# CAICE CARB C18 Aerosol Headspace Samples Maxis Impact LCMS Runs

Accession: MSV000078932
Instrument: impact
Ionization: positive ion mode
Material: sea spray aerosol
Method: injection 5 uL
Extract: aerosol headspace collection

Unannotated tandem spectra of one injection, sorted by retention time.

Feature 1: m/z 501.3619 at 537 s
268.9986:100,147.0864:83,184.8957:73,163.9145:69,334.1233:64,418.9352:58,273.1696:57,429.0692:55,383.0195:54,437.0433:54

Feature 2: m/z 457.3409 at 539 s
268.9990:100,293.9938:97,129.9903:72,412.3076:72,187.0138:69,168.1941:67,128.9522:65,158.0339:65,218.1057:64,235.1664:63

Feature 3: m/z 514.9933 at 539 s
186.9982:100,104.9922:70,269.0024:56,184.8911:21,271.9965:14,325.8590:14,177.0609:13,474.9727:13,187.0262:13,325.9452:12

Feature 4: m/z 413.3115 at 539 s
255.0554:100,411.1714:87,257.0766:80,256.0700:69,332.9798:68,364.7726:68,279.0515:64,265.0606:62,199.0025:61,184.8987:59

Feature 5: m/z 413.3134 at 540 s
213.0138:100,255.0747:88,130.9907:74,266.0649:66,273.1763:65,279.1276:62,410.3270:62,158.1037:56,170.9632:56,265.0479:56

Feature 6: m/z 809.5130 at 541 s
147.0923:100,131.0604:27,565.1274:23,148.0958:23,584.8065:15,582.7645:14,421.2789:13,483.9942:13,372.0545:13,270.0139:12

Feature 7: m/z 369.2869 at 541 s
255.0566:100,213.0072:68,257.0641:46,237.0263:42,227.0297:41,225.0093:39,187.0001:38,223.0052:36,265.0577:35,210.7562:34

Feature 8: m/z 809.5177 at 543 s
147.0933:100,148.0978:25,644.5419:15,268.9945:12,478.8026:11,199.1230:10,481.1793:10,585.8508:10,149.0993:10,294.0053:10

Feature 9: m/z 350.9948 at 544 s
104.9934:100,186.9935:39,184.8889:29,269.0025:21,105.9954:12,168.0133:12,175.1105:12,47.9260:11,101.0607:11,85.9194:11

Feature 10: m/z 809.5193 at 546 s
147.0928:100,293.9987:18,148.0962:15,238.1951:13,402.2751:12,305.9247:11,443.9721:10,455.9004:10,605.5359:10,145.0693:10

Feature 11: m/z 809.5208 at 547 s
147.0928:100,131.0630:16,269.0033:12,664.8373:11,81.0951:11,187.0004:10,148.0944:10,549.0217:9,807.5295:9,322.9934:8

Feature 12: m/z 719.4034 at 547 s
228.9856:100,187.0052:51,475.2274:43,301.1914:41,135.0199:38,304.9648:38,295.0081:36,601.0165:36,693.4404:34,472.8981:34

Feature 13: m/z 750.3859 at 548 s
709.3801:100,710.3792:78,711.3895:33,708.2382:16,222.9510:14,712.4508:12,133.0309:12,229.9862:12,263.1276:12,186.9916:11

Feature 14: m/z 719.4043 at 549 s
228.9872:100,641.4663:31,245.0289:31,284.8480:26,128.9618:26,371.1532:26,224.9751:25,667.8818:25,352.9708:24,598.8018:24

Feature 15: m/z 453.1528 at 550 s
371.1624:100,372.1948:33,373.1565:23,372.1631:19,368.3476:17,184.8960:14,161.0177:14,206.9629:14,319.0568:14,311.3044:13

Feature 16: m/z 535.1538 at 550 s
371.1666:100,372.1679:28,226.8864:15,162.9056:15,353.9991:13,228.9913:13,129.9891:12,417.1754:12,434.1596:12,184.8910:11

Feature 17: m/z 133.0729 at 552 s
133.0761:100,92.0497:16,131.0574:12,93.0522:5,69.0948:5,117.0619:5,69.9138:5,126.9240:5,129.1697:5,56.9836:5

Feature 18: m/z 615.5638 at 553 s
228.9879:100,184.9023:85,371.1584:80,186.9937:62,107.0341:56,271.9915:55,186.8888:54,412.7641:54,613.4102:53,288.1432:51

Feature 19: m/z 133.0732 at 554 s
131.0605:100,92.0484:58,73.9736:22,84.8831:21,93.0524:21,93.1150:20,104.0494:20,118.0534:19,105.0498:18,118.0584:18

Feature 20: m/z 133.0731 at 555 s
131.0621:100,92.0510:86,118.0580:41,121.0893:38,107.0712:36,84.9088:33,117.0426:33,50.9591:30,119.0519:30,91.0522:28

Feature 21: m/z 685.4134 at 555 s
186.9993:100,522.9946:87,147.1011:84,604.0447:83,253.9807:81,472.8649:78,292.9599:76,329.0150:76,348.3092:76,388.8528:75

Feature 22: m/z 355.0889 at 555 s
227.0266:100,237.0205:98,229.0236:50,239.0196:41,184.8880:31,209.0096:28,222.0016:23,191.0493:19,242.0407:17,254.8530:17

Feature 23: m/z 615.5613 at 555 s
371.1643:100,372.1665:53,228.9857:40,613.5780:38,269.0011:33,453.1577:30,259.0157:29,369.0810:28,178.1237:27,204.9853:26

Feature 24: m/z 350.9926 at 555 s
104.9930:100,187.0001:83,269.0015:33,184.8879:29,184.9800:18,349.2049:15,237.0257:14,225.0141:13,262.1712:12,127.0293:12

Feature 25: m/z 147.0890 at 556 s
132.0693:100,131.0618:45,147.0929:41,119.0595:10,133.0710:7,104.0502:4,120.0612:2

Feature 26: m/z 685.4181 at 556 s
186.9963:100,605.4252:98,416.9436:92,680.2150:86,436.8982:80,319.0850:78,459.3030:77,266.9025:75,581.7524:73,582.5153:73

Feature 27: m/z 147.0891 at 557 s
132.0692:100,131.0617:38,119.0606:9,133.0726:7,92.0489:3,104.0492:3

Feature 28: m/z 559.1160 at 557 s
228.9883:100,186.9975:83,288.0141:75,225.0638:71,128.9535:67,517.5604:57,443.5154:56,468.5374:54,311.3149:53,344.9917:52

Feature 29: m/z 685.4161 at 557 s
253.9848:100,535.7358:100,258.7148:98,632.7780:98,381.2669:95,184.8798:90,133.0748:88,665.4708:85,270.0175:81,625.4263:81

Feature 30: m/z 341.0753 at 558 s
227.0278:100,213.0078:69,237.0237:36,223.0075:36,228.0285:27,229.0230:26,239.0267:24,211.9997:22,224.9977:18,341.0787:14

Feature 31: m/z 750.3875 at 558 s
709.3851:100,710.3873:89,711.3755:75,712.3821:53,694.3586:23,269.0052:21,664.4807:16,457.0686:16,250.8906:15,710.4830:15

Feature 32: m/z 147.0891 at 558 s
132.0695:100,131.0616:58,119.0611:13,133.0722:10,104.0503:5,92.0482:3

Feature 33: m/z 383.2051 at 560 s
301.2134:100,265.0522:22,302.2163:18,104.9951:16,237.0205:13,257.0564:13,227.0248:10,235.1819:10,381.2635:10,237.0585:9

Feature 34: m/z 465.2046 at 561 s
301.2150:100,302.2144:48,184.8963:39,385.1815:23,250.3055:22,463.3144:22,329.2461:18,223.0202:18,104.9898:16,376.1478:16

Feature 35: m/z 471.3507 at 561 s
468.3789:100,401.4743:93,184.8894:89,387.2352:89,129.9872:87,266.8934:87,309.1324:87,305.1729:86,291.0809:84,186.9842:76

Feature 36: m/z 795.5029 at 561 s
133.0771:100,268.9994:13,284.8216:12,129.9847:10,248.1707:10,641.9862:10,465.2095:9,244.9601:9,270.0048:9,785.4818:9

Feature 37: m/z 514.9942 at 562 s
186.9980:100,269.0029:65,104.9917:41,266.8884:29,184.8915:25,188.0033:23,147.0907:14,175.0381:14,513.3616:14,94.9934:13

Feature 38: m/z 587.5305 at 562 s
187.0029:100,182.8977:57,227.2147:57,161.0984:56,584.3693:51,329.8953:50,585.3843:49,505.3820:48,342.9926:46,509.1980:46

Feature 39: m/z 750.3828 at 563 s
709.3876:100,710.3826:78,711.3830:62,712.3725:32,446.8340:17,710.4424:16,341.1721:15,549.9590:15,713.3758:14,301.1989:14

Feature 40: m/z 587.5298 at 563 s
150.1185:100,532.3534:92,185.8869:90,548.3512:82,525.9312:77,543.1298:74,319.9772:71,364.1233:71,489.8832:71,448.3864:66

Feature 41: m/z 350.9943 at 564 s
104.9916:100,186.9983:23,184.8903:23,268.9979:13,123.0820:9,298.2142:9,337.0561:9,195.1748:8,100.0100:8,307.1361:8

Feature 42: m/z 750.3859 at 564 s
709.3765:100,711.3828:80,710.3835:20,269.0070:14,710.4613:11,712.3827:11,713.3824:10,128.9572:9,148.0571:9,572.6563:8

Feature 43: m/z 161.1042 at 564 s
132.0686:100,131.0630:47,146.0864:23,145.0801:21,119.0587:14,135.1035:11,48.0268:8,119.0020:8,131.0956:7,118.0451:7

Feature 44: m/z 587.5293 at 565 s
506.3754:100,182.9006:96,151.9785:94,398.0825:92,441.1360:91,343.1288:89,187.0037:87,296.9384:87,374.8951:87,147.0861:85

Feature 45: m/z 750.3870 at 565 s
709.3832:100,711.3810:45,710.3917:40,712.3835:25,269.0035:14,713.3851:13,149.0242:9,346.8040:8,184.8907:7,356.3790:7

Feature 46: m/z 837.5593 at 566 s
175.1245:100,176.1254:12,268.9972:12,107.9660:11,367.8477:11,432.9906:11,591.4379:11,174.0835:10,301.2196:10,563.8869:10

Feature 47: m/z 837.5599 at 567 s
175.1243:100,565.1226:24,177.0211:20,709.3619:18,730.4146:17,401.2584:17,366.9519:16,175.0187:16,537.1680:16,129.9868:15

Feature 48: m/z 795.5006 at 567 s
133.0768:100,793.5620:70,269.0083:25,244.9479:12,367.1081:12,76.0073:12,512.9020:11,706.3408:11,388.0645:11,248.1264:11

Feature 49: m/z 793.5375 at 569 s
133.0766:100,134.0807:18,269.9977:13,234.2218:10,324.8939:10,527.0627:10,254.9891:10,189.0014:9,713.0950:9,384.9096:9

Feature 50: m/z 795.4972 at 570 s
133.0759:100,134.0787:26,793.5492:16,385.1745:13,566.1489:13,709.3723:13,518.9951:12,775.4251:12,129.9890:12,387.0232:12

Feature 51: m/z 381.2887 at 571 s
255.0526:100,227.0259:46,301.2010:26,237.0211:24,265.0638:21,229.0377:15,184.8905:15,251.0228:14,228.0307:14,255.1162:14

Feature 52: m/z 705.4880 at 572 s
663.4561:100,607.3898:99,495.2667:81,551.3256:71,552.3329:43,608.4025:34,664.4547:34,187.0085:33,496.2667:27,440.2008:23

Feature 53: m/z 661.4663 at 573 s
495.2702:100,268.9919:83,608.3995:83,480.1489:73,607.3873:73,439.2118:66,228.9899:61,250.9886:61,496.2684:58,514.3856:58

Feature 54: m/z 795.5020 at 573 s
133.0771:100,134.0772:16,134.0954:12,117.1223:11,587.5811:11,130.1662:10,224.8890:10,266.9095:10,93.0498:10,268.9989:10

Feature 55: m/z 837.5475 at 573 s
175.1237:100,709.3846:14,294.0045:14,509.3648:10,266.8932:9,177.1061:9,177.1366:9,176.1262:8,428.7904:8,428.9016:8

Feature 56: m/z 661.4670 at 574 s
495.2625:100,552.3384:54,175.1207:52,608.3945:50,551.3298:44,607.3969:44,467.7847:42,333.2994:40,237.1008:36,133.0796:35

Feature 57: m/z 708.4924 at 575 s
551.3291:100,495.2677:83,663.4531:71,607.3902:69,608.3967:40,496.2708:35,664.4736:28,705.5119:28,665.4564:23,439.2100:19

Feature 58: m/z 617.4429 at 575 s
615.5792:100,175.1239:18,249.9968:16,349.1035:16,184.8946:14,227.1996:14,612.7796:14,390.1081:14,525.1927:13,186.9949:13

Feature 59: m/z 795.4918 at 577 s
133.0767:100,134.0800:37,269.0036:10,685.4373:9,569.1202:8,122.9872:8,289.1971:8,629.8398:8,793.5681:8,421.0588:7

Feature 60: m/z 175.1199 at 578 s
132.0697:100,131.0617:33,145.0773:8,146.0847:7,133.0753:7,119.0606:6,104.0484:2,160.1017:2

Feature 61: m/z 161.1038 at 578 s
132.0686:100,146.0836:55,145.0766:41,131.0623:30,119.0565:14,133.0754:11,112.9104:11,120.0021:10,114.8756:9,104.0556:9

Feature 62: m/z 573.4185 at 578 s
184.8869:100,487.3641:72,385.1674:65,186.9956:61,295.0058:59,348.9332:59,386.1824:59,328.9827:58,335.2848:58,291.1555:55

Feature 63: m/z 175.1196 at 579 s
132.0698:100,131.0618:25,145.0768:19,133.0727:8,119.0613:7,146.0839:5,159.0925:4,92.0517:4,104.0508:3,147.0947:3

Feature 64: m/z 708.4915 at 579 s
551.3303:100,663.4548:99,495.2691:96,607.4000:89,552.3403:54,608.3933:44,664.4555:44,496.2747:39,608.4059:30,439.1978:27

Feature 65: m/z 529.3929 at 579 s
147.0912:100,527.4120:75,175.0429:72,177.1169:65,367.2082:65,153.8772:61,369.1504:60,184.8997:58,326.9088:58,200.8613:53

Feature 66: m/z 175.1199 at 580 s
132.0691:100,131.0609:32,145.0781:18,119.0590:11,133.0741:10,146.0837:4,159.0941:4,160.1035:3

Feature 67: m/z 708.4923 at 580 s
551.3326:100,495.2680:91,663.4530:83,607.3931:73,664.4570:56,608.3875:46,552.3307:31,497.2701:30,496.2717:24,665.4553:22

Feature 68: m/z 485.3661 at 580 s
147.0865:100,452.3072:59,105.0111:57,81.9121:53,407.1076:52,279.9094:50,119.0606:48,148.9223:48,427.1240:46,131.0114:45

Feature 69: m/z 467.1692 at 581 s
385.1847:100,386.1888:30,344.0433:17,301.2080:17,161.1263:14,346.8018:14,135.0032:14,277.1747:13,301.1371:12,387.2545:12

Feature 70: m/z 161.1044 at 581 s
132.0694:100,161.1069:94,146.0879:44,131.0618:38,145.0773:34,133.0757:24,119.0591:20,147.1148:11,147.0834:9,131.9987:8

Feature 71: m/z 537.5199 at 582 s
282.2822:100,371.1536:24,299.3146:23,129.9879:21,284.2943:21,225.8976:14,310.3225:13,51.0741:13,281.8754:13,147.0868:13

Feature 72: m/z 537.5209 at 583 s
282.2829:100,281.2943:21,187.0000:14,299.3152:14,371.1699:10,293.9952:10,284.2915:9,482.2946:9,211.9995:8,418.3907:8

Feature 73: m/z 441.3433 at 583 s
357.1362:100,184.8887:90,182.1349:64,192.0593:58,385.1835:55,386.1907:54,381.2010:53,129.9799:52,333.2049:49,357.1752:49

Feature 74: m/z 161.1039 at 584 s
132.0694:100,145.0794:25,131.0633:24,119.0642:23,104.0483:12,144.1442:9,147.0824:9,68.9346:8,147.1055:7,124.0504:7

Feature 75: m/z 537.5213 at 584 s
282.2818:100,299.3113:25,283.2862:21,371.1740:19,300.3176:16,233.0004:12,189.1494:12,293.9921:12,372.1772:11,184.8934:11

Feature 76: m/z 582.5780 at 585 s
282.2814:100,299.3113:33,281.3015:24,283.2825:22,538.5420:10,537.5369:9,538.5499:7,300.3106:6,266.9014:5,284.2909:5

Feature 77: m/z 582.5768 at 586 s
282.2835:100,299.3064:74,281.2983:43,283.2858:34,537.5297:22,300.3189:16,538.5259:14,187.0018:7,100.9268:7,299.3722:7

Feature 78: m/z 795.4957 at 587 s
133.0770:100,175.1252:26,633.1589:17,134.0805:16,635.1733:16,298.8633:13,467.1518:12,212.0195:11,658.1218:10,514.8534:9

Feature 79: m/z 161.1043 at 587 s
132.0683:100,145.0761:66,131.0616:65,161.1080:58,146.0876:26,147.0969:17,133.0724:15,91.8659:10,104.0483:8,109.0970:8

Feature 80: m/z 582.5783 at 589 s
282.2813:100,299.3070:41,537.5330:23,281.3018:23,300.3084:22,283.2863:18,538.5360:10,284.2845:7,249.2209:5,418.9888:5

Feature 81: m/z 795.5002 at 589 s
133.0769:100,134.0818:19,793.5658:9,175.1241:9,429.2759:9,733.8426:9,136.1133:9,362.1569:9,332.0878:8,511.7906:8

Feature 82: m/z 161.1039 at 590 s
132.0689:100,131.0624:48,145.0765:37,146.0862:31,119.0639:13,147.1151:13,133.0694:9,123.0822:8,115.0568:8,71.0726:8

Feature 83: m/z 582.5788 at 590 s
282.2813:100,299.3094:40,281.2977:36,283.2849:34,537.5510:29,300.3111:28,538.5362:9,184.8887:9,253.2809:7,311.2871:7

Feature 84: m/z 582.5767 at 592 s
282.2845:100,299.3095:75,537.5343:27,281.2950:26,283.2878:23,147.0887:15,538.5502:14,133.0787:12,279.2747:11,305.9079:10

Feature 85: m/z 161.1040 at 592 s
132.0691:100,131.0622:49,145.0813:23,146.0846:12,133.0694:11,147.0922:11,119.0615:8,121.0895:7,135.8351:7,105.0488:7

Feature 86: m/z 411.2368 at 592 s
329.2460:100,330.2498:18,265.0645:14,354.2019:13,369.1146:13,279.1353:12,256.0547:11,133.0728:10,310.1624:10,252.1369:10

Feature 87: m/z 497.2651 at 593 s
441.2196:100,442.2182:42,187.0519:38,253.0592:35,289.8977:35,215.0622:34,286.9932:32,495.5624:32,191.8306:30,441.2960:30

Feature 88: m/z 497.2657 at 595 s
441.2120:100,133.0742:30,442.2161:29,235.0454:22,385.1564:16,379.1760:14,114.0284:14,186.9996:13,292.1324:13,385.2015:13

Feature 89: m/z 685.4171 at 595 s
519.2609:100,520.2644:40,521.2719:8,683.2629:4,147.0898:4,204.9303:3,497.2876:3,601.2538:3,355.0165:3,104.9985:3

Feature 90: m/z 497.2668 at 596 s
442.2180:100,441.2134:89,247.0161:72,181.0819:60,441.2870:54,226.2538:52,359.0533:50,161.1062:49,390.6509:47,396.1212:47

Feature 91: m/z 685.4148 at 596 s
519.2619:100,520.2647:31,521.2606:12,497.2774:10,147.0948:7,601.2734:6,683.3019:6,513.9752:4,520.0113:4,683.2607:4

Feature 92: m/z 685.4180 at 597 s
519.2635:100,520.2684:33,683.2720:17,147.0941:15,521.2680:8,299.2946:7,453.1885:7,497.2658:6,497.3427:6,211.0834:6

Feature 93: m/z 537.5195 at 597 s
497.2791:100,282.2857:80,283.2860:62,299.3152:41,281.2932:30,371.1583:27,133.0936:24,498.2978:22,129.9874:22,284.2955:22

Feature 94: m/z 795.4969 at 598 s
133.0760:100,134.0822:20,533.1068:10,793.2861:9,96.0664:9,712.6288:9,488.3358:9,793.5802:9,269.0036:8,61.0035:8

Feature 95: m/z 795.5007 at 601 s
133.0778:100,134.0789:21,136.1133:13,133.8997:10,686.4565:10,130.1571:10,466.3282:9,135.0782:9,745.4491:9,346.7858:9

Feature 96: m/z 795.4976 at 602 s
133.0766:100,134.0762:25,266.9874:13,45.9412:9,685.4418:9,254.1170:9,136.1144:9,77.0827:8,147.0951:8,187.0031:7

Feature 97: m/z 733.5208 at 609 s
401.2782:100,486.8948:96,582.4193:93,184.8932:91,664.7502:89,680.7130:89,158.9776:84,697.1066:82,229.0136:81,477.3503:81

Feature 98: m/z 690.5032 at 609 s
687.4496:100,688.4297:91,688.4802:82,686.4361:80,147.0883:79,242.0868:54,688.5331:53,633.9036:50,663.6227:47,664.8066:45

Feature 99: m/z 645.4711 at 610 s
498.2808:100,497.2717:79,565.4186:59,446.8419:56,184.8903:45,598.6068:44,169.2063:43,542.5177:42,566.4268:42,132.0671:41

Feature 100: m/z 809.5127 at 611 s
147.0922:100,148.0946:33,131.0629:13,119.0652:9,92.0929:7,429.0898:7,288.9061:6,49.9757:6,294.0085:6,771.0009:6

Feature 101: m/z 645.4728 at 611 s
643.4792:100,497.2867:59,498.3103:50,643.9316:46,642.4287:40,585.2160:37,475.1895:36,571.3345:36,638.9155:35,565.4045:34

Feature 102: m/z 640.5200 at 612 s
177.1244:100,129.9863:91,175.0398:91,184.8889:91,169.1988:89,282.2630:87,597.3721:87,579.5007:85,76.8994:83,255.2339:83

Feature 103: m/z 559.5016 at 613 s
557.4439:100,519.2609:10,184.8914:7,269.0018:6,475.0284:5,395.1709:5,163.0018:5,312.1359:4,254.9857:4,331.8843:4

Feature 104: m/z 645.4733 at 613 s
497.2777:100,498.2827:61,565.1326:54,459.4304:53,561.4010:53,499.2756:48,584.5466:47,169.1959:45,642.4227:42,329.2090:40

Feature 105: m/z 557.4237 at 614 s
555.8718:100,388.1548:77,175.1351:71,183.0511:71,538.5472:70,538.4456:68,551.8167:68,147.0908:67,501.2467:67,554.4123:66

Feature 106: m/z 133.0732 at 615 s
92.0485:100,131.0623:45,118.0539:37,105.0439:20,78.9765:18,121.0830:16,91.0402:16,86.8828:14,120.0828:14,131.0891:13

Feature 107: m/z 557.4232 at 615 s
519.2618:100,238.1404:75,282.8319:75,460.3961:72,189.1469:70,164.9352:69,346.9010:68,419.8858:68,392.9580:66,482.7762:66

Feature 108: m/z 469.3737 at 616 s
162.9111:100,363.7413:90,385.1945:89,467.3256:82,198.9662:77,406.1941:77,242.0195:76,384.9816:76,392.3157:76,467.3987:74

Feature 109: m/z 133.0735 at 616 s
92.0497:100,118.0518:60,93.0511:39,131.0622:38,49.0787:24,120.0871:21,121.0896:20,74.1020:19,87.0163:19,104.0599:18

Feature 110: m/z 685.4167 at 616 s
519.2615:100,605.4146:90,520.2593:87,439.2758:85,149.0268:82,223.1658:79,473.5402:71,292.9310:68,679.0399:67,229.0954:65

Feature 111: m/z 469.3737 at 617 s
385.2934:100,129.9889:55,260.3009:55,175.0480:54,467.3940:52,184.8929:47,284.8274:47,282.9889:45,403.1975:45,203.0682:44

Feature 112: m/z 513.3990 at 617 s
266.8902:100,430.3279:84,132.9832:68,147.0943:66,151.9689:66,217.0472:66,207.8883:64,346.8896:60,225.8922:58,246.0514:58

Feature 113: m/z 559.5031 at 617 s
557.4392:100,557.5244:22,427.7535:12,175.1349:11,520.2383:11,521.3089:11,353.9622:11,481.1737:11,401.2036:10,291.1251:10

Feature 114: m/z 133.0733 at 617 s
92.0480:100,131.0593:55,118.0541:35,104.0646:29,46.9972:18,93.0502:17,117.0510:16,93.9843:14,110.8886:14,58.9443:14

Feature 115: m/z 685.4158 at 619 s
608.3986:100,519.2642:93,520.2556:92,683.5480:88,147.0935:74,683.4460:72,555.4245:64,645.8005:63,220.9668:61,134.0884:60

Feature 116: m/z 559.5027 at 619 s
557.4407:100,385.1872:24,250.8908:22,553.1773:20,379.1927:19,168.9920:18,323.9166:18,289.9487:18,406.9993:18,237.0059:17

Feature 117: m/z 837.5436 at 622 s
175.1256:100,132.0701:16,176.1270:15,683.5207:9,108.0822:8,174.1786:7,175.0432:7,273.7039:7,101.0073:7,587.5297:7

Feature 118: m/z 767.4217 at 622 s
685.4423:100,686.4427:49,687.4503:24,687.4591:19,688.4425:14,102.1340:13,310.2679:12,703.4403:11,503.4594:11,517.1599:11
